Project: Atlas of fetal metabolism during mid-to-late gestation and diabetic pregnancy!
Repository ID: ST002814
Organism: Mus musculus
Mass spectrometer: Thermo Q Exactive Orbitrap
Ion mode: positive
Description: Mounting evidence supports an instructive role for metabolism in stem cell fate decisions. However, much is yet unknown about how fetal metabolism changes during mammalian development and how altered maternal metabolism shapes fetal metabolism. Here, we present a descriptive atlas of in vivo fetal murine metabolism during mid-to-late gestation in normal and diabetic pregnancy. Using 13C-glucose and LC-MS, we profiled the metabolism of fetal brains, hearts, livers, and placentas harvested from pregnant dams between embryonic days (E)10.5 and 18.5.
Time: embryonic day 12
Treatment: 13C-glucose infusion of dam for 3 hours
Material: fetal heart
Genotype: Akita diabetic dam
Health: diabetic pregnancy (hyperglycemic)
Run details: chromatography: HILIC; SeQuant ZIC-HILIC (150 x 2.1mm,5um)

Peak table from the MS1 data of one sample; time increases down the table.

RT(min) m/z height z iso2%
19.11 245.9782 9.9e3 - -
19.11 642.6996 9.8e3 - -
19.11 652.6913 9.3e3 - -
19.11 675.7056 8.9e3 - -
19.11 694.6833 8.8e3 - -
19.11 200.9206 7.5e3 - -
19.11 273.0725 7.4e3 - -
19.11 351.1301 6.9e3 - -
19.11 250.0939 6.9e3 - -
19.11 734.6681 6.5e3 - -
19.11 753.6464 6.4e3 - -
19.17 944.5755 9.3e3 - -
19.17 610.7014 7.0e3 - -
19.17 176.8496 6.6e3 - -
19.23 653.6917 6.6e3 - -
19.29 578.6961 5.6e3 - -
19.34 562.7224 9.3e3 - -
19.34 634.7141 8.1e3 - -
19.34 552.7365 6.7e3 - -
19.34 128.0704 6.2e3 - -
19.40 662.6782 1.6e4 - -
19.40 212.0748 1.5e4 - -
19.40 420.7504 1.2e4 - -
19.40 860.5916 9.4e3 - -
19.40 568.7094 6.6e3 - -
19.40 776.6084 5.9e3 - -
19.40 591.7240 4.9e3 - -
19.46 622.7245 4.7e4 - -
19.46 538.7425 2.4e4 - -
19.46 560.7242 2.2e4 - -
19.46 440.7846 1.3e4 - -
19.46 576.6979 1.1e4 - -
19.46 592.7237 5.5e3 - -
19.46 89.0712 5.3e3 - -
19.52 376.7863 7.5e4 - -
19.52 438.7865 3.7e4 - -
19.52 476.7424 3.3e4 - -
19.52 638.6979 3.0e4 - -
19.52 378.7842 2.4e4 - -
19.52 414.7431 1.6e4 - -
19.52 640.6970 1.6e4 - -
19.52 676.6536 1.2e4 - -
19.52 540.7405 1.2e4 - -
19.52 738.6523 1.0e4 - -
19.52 370.7524 9.7e3 - -
19.52 762.6343 9.4e3 - -
19.52 598.6800 8.7e3 - -
19.52 798.5907 6.9e3 - -
19.52 156.9803 5.9e3 - -
19.57 478.7408 1.5e4 - -
19.57 418.7546 1.0e4 - -
19.57 416.7409 7.7e3 - -
19.57 234.8643 7.1e3 - -
19.57 198.0064 6.9e3 - -
19.57 256.8619 6.7e3 - -
19.57 678.6521 6.5e3 - -
19.57 201.1230 6.1e3 - -
19.57 436.7238 6.0e3 - -
19.57 536.1633 4.9e3 - -
19.63 336.8092 2.2e4 - -
19.63 332.7875 1.3e4 - -
19.63 260.8978 7.5e3 - -
19.68 212.1379 1.3e4 - -
19.68 290.8309 9.1e3 - -
19.68 372.7781 8.0e3 - -
19.68 387.9620 7.9e3 - -
19.68 228.8848 7.0e3 - -
19.74 250.8425 2.9e4 - -
19.74 254.8641 2.7e4 - -
19.74 320.8356 1.8e4 - -
19.74 216.9087 1.5e4 - -
19.74 212.8513 1.3e4 - -
19.74 356.8034 1.0e4 - -
19.74 438.7498 9.8e3 - -
19.74 402.7809 9.1e3 - -
19.74 454.7242 7.6e3 - -
19.74 280.8435 5.2e3 - -
19.79 172.9189 3.2e4 - -
19.79 194.8764 3.0e4 - -
19.79 316.8140 1.8e4 - -
19.79 152.9198 1.5e4 - -
19.79 174.8955 1.3e4 - -
19.79 332.8408 1.1e4 - -
19.79 250.8961 1.0e4 - -
19.79 371.9881 9.2e3 - -
19.79 360.8278 6.8e3 - -
19.79 252.8402 6.6e3 - -
19.79 235.9022 6.5e3 - -
19.79 134.0808 6.4e3 - -
19.79 198.8979 6.3e3 - -
19.79 220.8891 6.0e3 - -
19.79 94.0654 4.9e3 - -
19.79 294.8564 4.9e3 - -
19.79 150.0263 4.5e3 - -
19.85 238.8904 3.0e4 - -
19.85 218.8907 1.7e4 - -
19.85 274.8574 1.1e4 - -
19.85 212.9112 8.7e3 - -
19.85 304.8617 8.3e3 - -
19.85 112.9312 7.9e3 - -
19.85 422.7755 7.8e3 - -
19.85 294.8853 6.9e3 - -
19.85 574.8038 5.5e3 - -
19.91 234.8692 2.9e4 - -
19.91 153.9573 2.2e4 - -
19.91 137.9799 1.6e4 - -
19.91 196.8777 1.3e4 - -
19.91 211.9566 1.3e4 - -
19.91 258.8834 1.2e4 - -
19.91 394.8444 1.1e4 - -
19.91 516.8412 9.2e3 - -
19.91 316.8673 9.2e3 - -
19.91 282.8798 8.2e3 - -
19.91 268.8629 5.3e3 - -
19.91 133.0969 5.0e3 - -
19.97 209.0683 5.9e4 - -
19.97 156.9451 3.5e4 - -
19.97 272.0320 2.6e4 - -
19.97 142.0262 2.4e4 - -
19.97 300.8403 1.9e4 - -
19.97 136.9459 1.5e4 - -
19.97 200.9348 1.3e4 - -
19.97 234.9220 1.3e4 - -
19.97 278.9117 9.8e3 - -
19.97 350.8469 9.7e3 - -
19.97 244.9243 9.7e3 - -
19.97 412.8472 5.4e3 - -
19.97 284.2939 5.2e3 - -
19.97 218.0417 5.2e3 - -
20.03 184.9195 7.5e4 - -
20.03 178.9025 2.8e4 - -
20.03 212.1755 2.5e4 - -
20.03 222.9166 2.2e4 - -
20.03 202.9174 1.9e4 - -
20.03 158.9216 1.5e4 - -
20.03 289.9331 1.3e4 - -
20.03 228.0061 1.2e4 - -
20.03 500.8679 1.1e4 - -
20.03 266.9062 1.1e4 - -
20.03 235.9562 9.5e3 - -
20.03 356.0142 8.6e3 - -
20.03 196.9375 7.8e3 - -
20.03 290.9090 6.9e3 - -
20.03 228.9094 6.8e3 - -
20.03 152.9233 6.8e3 - -
20.03 182.9486 6.6e3 - -
20.03 186.9178 5.9e3 - -
20.03 240.1699 5.0e3 - -
20.03 216.9240 4.8e3 - -
20.03 118.1004 4.5e3 - -
20.09 212.0584 3.5e4 - -
20.09 250.8908 2.0e4 - -
20.09 284.8662 1.8e4 - -
20.09 219.9288 1.6e4 - -
20.09 242.9095 1.1e4 - -
20.09 312.0245 8.9e3 - -
20.09 212.9403 6.9e3 - -
20.09 306.0074 6.1e3 - -
20.09 322.9018 6.0e3 - -
20.09 290.9171 5.8e3 - -
20.09 296.8842 5.8e3 - -
20.09 156.9902 5.8e3 - -
20.09 438.8373 5.1e3 - -
20.09 110.0601 4.6e3 - -
20.14 218.8951 4.1e4 - -
20.14 180.9037 1.5e4 - -
20.14 312.8909 1.1e4 - -
20.14 312.8987 1.0e4 - -
20.14 356.8882 9.6e3 - -
20.14 378.8719 9.3e3 - -
20.14 300.8937 7.1e3 - -
20.14 290.8830 4.3e3 - -
20.20 212.0141 3.1e4 - -
20.20 334.8726 6.9e3 - -
20.20 137.0246 5.0e3 - -
20.20 225.1223 4.9e3 - -
20.20 168.0433 4.5e3 - -
20.26 99.0555 5.0e3 - -
20.32 422.8623 8.6e3 - -
20.37 168.9456 6.7e4 - -
20.37 212.1050 5.2e4 - -
20.37 212.0807 2.0e4 - -
20.37 234.9171 1.7e4 - -
20.37 184.9608 1.7e4 - -
20.37 244.1168 7.6e3 - -
20.37 133.0969 5.8e3 - -
20.37 176.1276 5.4e3 - -
20.37 189.1227 4.8e3 - -
20.37 119.0854 4.8e3 - -
20.43 164.9296 2.2e4 - -
20.43 206.9430 2.1e4 - -
20.43 180.9635 1.6e4 - -
20.43 296.9169 1.0e4 - -
20.43 284.9194 7.5e3 - -
20.43 133.0857 4.6e3 - -
20.49 128.9533 1.3e5 - -
20.49 250.9324 1.3e4 - -
20.49 186.9113 6.2e3 - -
20.49 244.9396 5.7e3 - -
20.49 223.9792 4.7e3 - -
20.55 212.1302 3.8e4 - -
20.55 212.0705 1.3e4 - -
20.55 484.8936 1.1e4 - -
20.55 406.8861 1.1e4 - -
20.55 280.9105 1.0e4 - -
20.55 162.0701 8.5e3 - -
20.55 274.9352 8.3e3 - -
20.55 292.9070 7.1e3 - -
20.55 221.0734 4.7e3 - -
20.55 118.0728 4.0e3 - -
20.61 140.9711 5.6e4 - -
20.61 212.1744 3.5e4 - -
20.61 238.8976 4.8e3 - -
20.67 308.8838 6.3e3 - -
20.67 198.1119 5.4e3 - -
20.67 384.2196 5.0e3 - -
20.67 343.8935 4.6e3 - -
20.67 180.1014 4.5e3 - -
20.72 148.0601 7.0e3 - -
20.72 80.0499 6.8e3 - -
20.72 240.9180 5.6e3 - -
20.72 198.0162 5.2e3 - -
20.72 187.1073 4.9e3 - -
20.72 151.0862 4.8e3 - -
20.72 113.0710 4.7e3 - -
20.78 212.1246 2.5e4 - -
20.78 212.1384 1.1e4 - -
20.78 341.9366 5.9e3 - -
20.78 240.9425 5.2e3 - -
20.84 328.9091 7.0e3 - -
20.89 212.1770 4.0e4 - -
20.89 222.9456 9.5e3 - -
20.89 198.9612 8.3e3 - -
20.89 106.9717 7.0e3 - -
20.95 359.9203 6.5e3 - -
20.95 91.0543 4.0e3 - -
21.01 198.0005 3.3e4 - -
21.01 382.1989 6.7e3 - -
21.01 300.9095 6.4e3 - -
21.01 257.0613 4.0e3 - -
21.07 124.0967 3.4e4 - -
21.07 296.9250 3.1e4 - -
21.07 340.9145 2.2e4 - -
21.07 166.0640 1.2e4 - -
21.07 372.0319 6.1e3 - -
21.07 370.2322 6.1e3 - -
21.07 264.9329 5.3e3 - -
21.07 188.1641 5.1e3 - -
21.13 143.0392 1.3e5 1 -
21.13 219.9822 4.5e4 - -
21.13 306.9274 9.8e3 - -
21.13 321.9114 6.7e3 - -
21.13 161.0804 6.1e3 - -
21.13 164.0494 4.8e3 - -
21.13 277.1983 3.6e3 - -
21.18 142.9477 3.3e4 - -
21.18 188.9410 5.7e3 - -
21.18 89.0713 5.3e3 - -
21.18 226.1069 4.4e3 - -
21.24 212.1111 1.0e4 - -
21.24 239.1481 6.8e3 - -
21.24 223.0498 6.4e3 - -
21.24 178.9857 4.7e3 - -
21.24 155.0699 4.2e3 - -
21.30 362.8965 1.4e4 - -
21.30 294.0550 1.2e4 - -
21.30 203.0060 5.9e3 - -
21.30 137.0806 5.9e3 - -
21.30 203.9931 5.7e3 - -
21.35 218.9480 3.5e4 - -
21.35 228.9502 1.9e4 - -
21.35 175.9895 6.0e3 - -
21.35 124.0410 5.8e3 - -
21.35 147.0760 5.2e3 - -
21.35 322.9033 5.0e3 - -
21.35 536.1632 4.8e3 - -
21.41 202.0680 9.5e3 - -
21.41 545.9965 4.9e3 - -
21.41 213.1841 4.5e3 - -
21.41 150.0263 4.4e3 - -
21.41 164.1359 4.3e3 - -
21.41 240.0472 4.1e3 - -
21.41 113.0710 3.8e3 - -
21.47 332.0522 7.5e3 - -
21.52 199.9795 1.1e4 - -
21.52 122.0963 5.1e3 - -
21.58 212.1027 3.8e4 - -
21.58 212.1147 2.1e4 - -
21.58 212.0716 2.1e4 - -
21.58 163.0324 1.0e4 - -
21.58 274.9584 7.2e3 - -
21.58 337.9389 5.8e3 - -
21.58 334.0473 5.8e3 - -
21.58 338.8933 5.5e3 - -
21.58 421.3204 5.4e3 - -
21.58 257.9666 5.3e3 - -
21.58 119.0854 4.7e3 - -
21.58 216.1952 3.8e3 - -
21.64 180.0439 3.3e4 - -
21.64 141.0505 2.3e4 - -
21.64 251.9772 1.7e4 - -
21.64 145.0185 1.7e4 - -
21.64 278.9270 1.0e4 - -
21.64 354.0344 9.7e3 - -
21.64 220.9245 5.2e3 - -
21.64 180.1013 4.9e3 - -
21.64 220.9187 4.7e3 - -
21.70 212.0605 4.7e4 - -
21.70 262.9375 1.5e4 - -
21.70 212.1224 9.6e3 - -
21.70 384.9040 8.5e3 - -
21.70 277.9567 8.2e3 - -
21.70 239.9314 7.4e3 - -
21.70 341.9367 5.5e3 - -
21.70 236.8966 5.2e3 - -
21.70 412.0239 5.1e3 - -
21.70 191.0270 4.7e3 - -
21.75 269.0036 1.1e4 - -
21.75 254.0626 9.0e3 - -
21.75 220.1769 7.9e3 - -
21.75 102.0131 7.4e3 - -
21.75 239.1481 6.8e3 - -
21.75 176.1276 5.8e3 - -
21.75 223.9536 5.0e3 - -
21.81 273.9591 5.1e4 - -
21.81 199.9954 1.7e4 - -
21.81 274.9431 1.6e4 - -
21.81 174.0129 1.1e4 - -
21.81 164.0913 7.1e3 - -
21.87 142.0052 3.7e4 - -
21.87 163.0290 1.8e4 - -
21.87 180.0023 1.2e4 - -
21.87 217.9492 1.0e4 - -
21.87 201.1230 6.1e3 - -
21.87 281.9445 6.0e3 - -
21.87 245.0193 5.7e3 - -
21.87 297.9471 5.2e3 - -
21.87 199.9895 4.8e3 - -
21.87 154.0858 4.6e3 - -
21.87 147.1124 4.6e3 - -
21.87 179.1062 4.4e3 - -
21.87 319.9290 4.3e3 - -
21.93 119.0395 1.2e5 - -
21.93 197.0164 7.9e4 - -
21.93 178.9682 2.4e4 - -
21.93 274.9929 2.0e4 - -
21.93 120.0235 1.7e4 - -
21.93 156.0023 1.7e4 - -
21.93 233.9670 1.2e4 - -
21.93 162.0449 1.2e4 - -
21.93 200.9503 1.0e4 - -
21.93 165.0671 7.8e3 - -
21.93 360.9011 6.8e3 - -
21.93 298.9209 5.3e3 - -
21.93 490.0018 4.9e3 - -
21.93 279.0923 4.6e3 - -
21.93 253.9661 4.6e3 - -
21.93 161.0956 4.3e3 - -
21.98 219.9706 1.0e4 - -
21.98 215.1017 8.1e3 - -
21.98 244.8956 4.3e3 - -
22.04 123.0402 4.4e4 - -
22.04 212.1746 2.6e4 - -
22.04 129.0908 1.2e4 - -
22.04 118.0055 9.3e3 - -
22.04 226.1068 5.6e3 - -
22.04 206.1384 5.5e3 - -
22.04 216.1590 4.6e3 - -
22.04 186.9115 4.1e3 - -
22.10 139.0290 9.9e3 - -
22.10 239.9633 7.8e3 - -
22.10 217.0064 6.1e3 - -
22.10 94.0654 5.0e3 - -
22.10 412.0240 4.4e3 - -
22.10 259.9620 4.3e3 - -
22.15 195.9824 4.6e4 - -
22.15 215.9729 3.1e4 - -
22.15 250.9934 2.7e4 - -
22.15 196.9664 1.6e4 - -
22.15 260.9967 1.4e4 - -
22.15 95.0398 1.2e4 - -
22.15 300.9222 1.1e4 - -
22.15 247.9820 1.1e4 - -
22.15 214.9386 9.2e3 - -
22.15 216.0475 8.9e3 - -
22.15 143.0699 7.9e3 - -
22.15 263.9598 7.6e3 - -
22.15 137.0246 5.5e3 - -
22.15 349.0665 4.7e3 - -
22.15 164.0493 4.6e3 - -
22.15 221.0734 4.4e3 - -
22.15 373.9437 4.3e3 - -
22.21 166.0457 3.4e4 - -
22.21 174.0005 2.7e4 - -
22.21 121.0187 2.2e4 - -
22.21 115.0754 1.6e4 - -
22.21 282.9720 8.5e3 - -
22.21 282.9242 8.4e3 - -
22.21 159.0073 6.6e3 - -
22.21 244.9395 5.7e3 - -
